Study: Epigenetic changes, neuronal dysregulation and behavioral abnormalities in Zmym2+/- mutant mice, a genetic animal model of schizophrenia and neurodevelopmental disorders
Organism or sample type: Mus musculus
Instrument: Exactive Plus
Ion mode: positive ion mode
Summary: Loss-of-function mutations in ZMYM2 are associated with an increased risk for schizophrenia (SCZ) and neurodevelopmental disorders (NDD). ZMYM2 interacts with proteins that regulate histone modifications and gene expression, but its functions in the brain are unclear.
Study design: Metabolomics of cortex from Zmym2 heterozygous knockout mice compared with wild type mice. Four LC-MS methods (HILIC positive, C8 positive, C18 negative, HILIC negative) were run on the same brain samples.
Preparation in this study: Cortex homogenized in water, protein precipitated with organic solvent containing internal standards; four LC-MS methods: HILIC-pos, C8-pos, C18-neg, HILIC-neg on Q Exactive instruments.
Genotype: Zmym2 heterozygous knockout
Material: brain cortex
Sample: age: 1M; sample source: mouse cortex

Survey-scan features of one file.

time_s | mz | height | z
663 | 868.723 | 7.6e4 | -
663 | 724.682 | 5.5e5 | 1
663 | 761.607 | 9.8e4 | -
664 | 745.607 | 1.1e5 | 1
664 | 740.677 | 4.9e5 | 1
664 | 745.636 | 3.0e5 | -
664 | 540.572 | 8.3e4 | -
665 | 1028.805 | 3.5e5 | 1
665 | 1052.805 | 2.7e5 | 1
665 | 746.639 | 1.5e5 | -
665 | 856.724 | 1.3e5 | -
665 | 545.527 | 1.0e5 | 1
665 | 861.680 | 1.0e5 | 1
666 | 661.575 | 1.1e5 | -
666 | 857.726 | 7.2e4 | -
666 | 578.588 | 7.6e5 | 1
666 | 583.543 | 3.5e5 | 1
666 | 656.619 | 2.3e5 | -
666 | 592.603 | 1.9e5 | -
666 | 600.520 | 7.2e4 | 1
666 | 599.518 | 9.6e4 | -
667 | 561.561 | 1.7e5 | 1
667 | 978.790 | 1.6e5 | 1
667 | 894.736 | 9.1e4 | 1
668 | 657.622 | 1.1e5 | -
668 | 853.683 | 1.8e5 | 1
668 | 399.251 | 1.5e5 | -
668 | 258.280 | 8.3e4 | -
668 | 778.692 | 1.5e5 | 1
668 | 783.648 | 9.5e4 | -
669 | 256.264 | 1.1e5 | -
669 | 286.311 | 8.1e4 | -
671 | 766.692 | 4.5e5 | 1
671 | 771.648 | 3.1e5 | 1
671 | 787.622 | 1.0e5 | -
672 | 1004.805 | 2.6e5 | 1
672 | 659.595 | 1.6e5 | 1
672 | 654.640 | 2.8e5 | 1
672 | 604.603 | 1.5e5 | 1
672 | 566.588 | 3.5e5 | -
672 | 302.305 | 1.5e5 | -
673 | 896.750 | 7.6e5 | 1
673 | 759.648 | 1.9e5 | 1
673 | 885.675 | 1.5e5 | 1
673 | 754.692 | 3.3e5 | 1
673 | 571.543 | 1.9e5 | -
673 | 331.340 | 1.1e5 | -
673 | 871.743 | 1.2e5 | -
673 | 549.561 | 1.4e5 | -
673 | 567.592 | 1.4e5 | -
674 | 875.695 | 1.4e5 | -
674 | 870.740 | 1.8e5 | -
675 | 572.546 | 7.5e4 | -
675 | 876.698 | 8.2e4 | -
676 | 1078.821 | 1.8e5 | 1
676 | 804.708 | 8.8e4 | 1
677 | 592.603 | 2.4e5 | -
677 | 442.301 | 2.8e5 | -
677 | 554.588 | 1.3e5 | -
677 | 597.558 | 1.1e5 | 1
677 | 559.543 | 1.3e5 | 1
677 | 670.635 | 1.1e5 | -
678 | 1030.821 | 4.0e5 | 1
678 | 892.717 | 7.3e4 | -
678 | 761.587 | 1.4e5 | -
679 | 792.708 | 4.2e5 | 1
679 | 797.663 | 3.1e5 | 1
679 | 358.368 | 2.5e5 | 1
679 | 813.634 | 1.1e5 | -
680 | 785.663 | 3.2e5 | 1
680 | 457.272 | 2.0e5 | -
680 | 780.708 | 4.9e5 | 1
681 | 1054.821 | 2.4e5 | 1
681 | 801.637 | 1.3e5 | 1
681 | 673.610 | 9.0e4 | 1
681 | 668.656 | 1.6e5 | 1
681 | 716.620 | 1.1e5 | 1
682 | 721.575 | 8.6e4 | -
683 | 789.639 | 1.7e5 | 1
683 | 773.664 | 5.0e5 | 1
683 | 502.374 | 1.2e5 | -
684 | 1056.836 | 1.3e5 | 1
686 | 580.603 | 4.8e5 | 1
686 | 585.559 | 2.6e5 | 1
686 | 563.577 | 2.0e5 | 1
686 | 873.694 | 8.1e4 | -
686 | 601.533 | 7.8e4 | 1
686 | 330.337 | 4.7e5 | -
686 | 818.724 | 2.2e5 | -
686 | 823.679 | 1.7e5 | -
687 | 370.295 | 1.0e5 | -
687 | 868.739 | 1.1e5 | -
687 | 1006.821 | 3.0e5 | 1
687 | 819.727 | 1.3e5 | -
687 | 824.684 | 1.0e5 | -
687 | 568.603 | 1.0e5 | 1
688 | 806.724 | 5.0e5 | 1
688 | 811.679 | 3.0e5 | 1
688 | 611.574 | 2.9e5 | -
688 | 898.771 | 1.4e5 | -
688 | 827.652 | 1.1e5 | 1
688 | 573.559 | 7.6e4 | -
689 | 903.727 | 1.1e5 | 1
689 | 606.619 | 5.9e5 | 1
689 | 620.635 | 1.5e5 | 1
689 | 612.576 | 1.1e5 | -
689 | 546.401 | 9.2e4 | -
689 | 589.592 | 1.0e5 | 1
690 | 973.727 | 6.2e5 | 1
690 | 989.700 | 3.4e5 | 1
690 | 982.787 | 2.5e5 | 1
690 | 899.774 | 8.7e4 | -
690 | 799.679 | 6.6e5 | 1
690 | 795.727 | 6.3e5 | -
690 | 816.656 | 1.4e5 | -
690 | 628.552 | 8.4e4 | -
690 | 414.321 | 1.4e5 | 1
691 | 815.653 | 2.6e5 | -
692 | 894.756 | 2.0e5 | 1
692 | 682.671 | 1.9e5 | -
692 | 787.679 | 5.0e5 | 1
692 | 803.653 | 1.9e5 | 1
692 | 899.711 | 1.4e5 | 1
692 | 608.671 | 8.0e4 | -
693 | 1032.837 | 2.7e5 | 1
693 | 687.626 | 1.2e5 | 1
694 | 683.675 | 1.1e5 | -
694 | 632.634 | 7.2e4 | -
694 | 458.348 | 1.6e5 | -
694 | 946.777 | 1.3e5 | 1
695 | 949.726 | 3.7e5 | 1
695 | 965.700 | 1.7e5 | 1
695 | 958.786 | 1.3e5 | 1
695 | 944.771 | 5.6e5 | 1
695 | 451.362 | 3.0e5 | -
695 | 994.787 | 8.9e4 | -
695 | 896.770 | 1.4e5 | -
695 | 901.725 | 1.1e5 | 1
696 | 832.739 | 1.6e5 | 1
696 | 594.620 | 3.1e5 | 1
696 | 599.574 | 1.5e5 | 1
696 | 837.696 | 1.0e5 | -
697 | 920.771 | 2.3e5 | 1
697 | 925.726 | 1.6e5 | 1
697 | 870.754 | 7.2e4 | -
698 | 714.618 | 1.9e5 | 1
698 | 1058.852 | 1.3e5 | 1
698 | 577.592 | 9.2e4 | -
698 | 825.695 | 5.8e5 | 1
698 | 719.574 | 2.0e5 | 1
698 | 841.669 | 2.1e5 | 1
698 | 728.634 | 8.6e4 | 1
698 | 621.638 | 8.0e4 | -
699 | 813.695 | 6.0e5 | 1
700 | 829.668 | 2.3e5 | 1
700 | 975.741 | 9.1e4 | 1
700 | 970.786 | 1.5e5 | -
700 | 582.619 | 1.2e5 | 1
700 | 587.574 | 8.3e4 | 1
701 | 971.789 | 1.1e5 | 1
702 | 817.669 | 3.2e5 | 1
702 | 696.687 | 2.4e5 | 1
702 | 701.642 | 1.3e5 | 1
702 | 710.702 | 9.1e4 | 1
703 | 946.786 | 1.8e5 | 1
703 | 951.742 | 1.2e5 | 1
703 | 279.159 | 1.3e5 | -
704 | 901.651 | 3.3e5 | 1
704 | 851.710 | 1.9e5 | -
704 | 863.691 | 4.8e5 | 1
704 | 619.545 | 1.2e5 | 1
704 | 846.755 | 3.4e5 | 1
705 | 917.700 | 5.2e5 | 1
705 | 910.786 | 5.0e5 | -
705 | 912.791 | 1.5e5 | 1
705 | 867.683 | 8.3e4 | -
706 | 911.789 | 3.4e5 | -
706 | 852.715 | 1.3e5 | -
706 | 695.574 | 4.8e5 | 1
706 | 704.634 | 2.2e5 | 1
706 | 711.548 | 1.6e5 | 1
707 | 834.755 | 6.1e5 | 1
707 | 690.619 | 4.9e5 | 1
707 | 855.684 | 1.4e5 | -
707 | 430.390 | 8.8e4 | -
707 | 839.710 | 3.5e5 | 1
708 | 1001.758 | 1.1e5 | 1
708 | 608.635 | 4.3e5 | 1
708 | 996.802 | 2.0e5 | 1
708 | 613.590 | 1.8e5 | 1
709 | 645.559 | 3.6e5 | 1
709 | 591.608 | 1.1e5 | -
709 | 843.684 | 3.2e5 | 1
709 | 640.604 | 1.6e5 | 1
709 | 654.619 | 1.1e5 | 1
709 | 837.774 | 2.6e5 | -
709 | 661.533 | 8.5e4 | 1
710 | 937.805 | 2.9e5 | 1
710 | 943.716 | 4.7e5 | 1
710 | 872.771 | 5.1e5 | 1
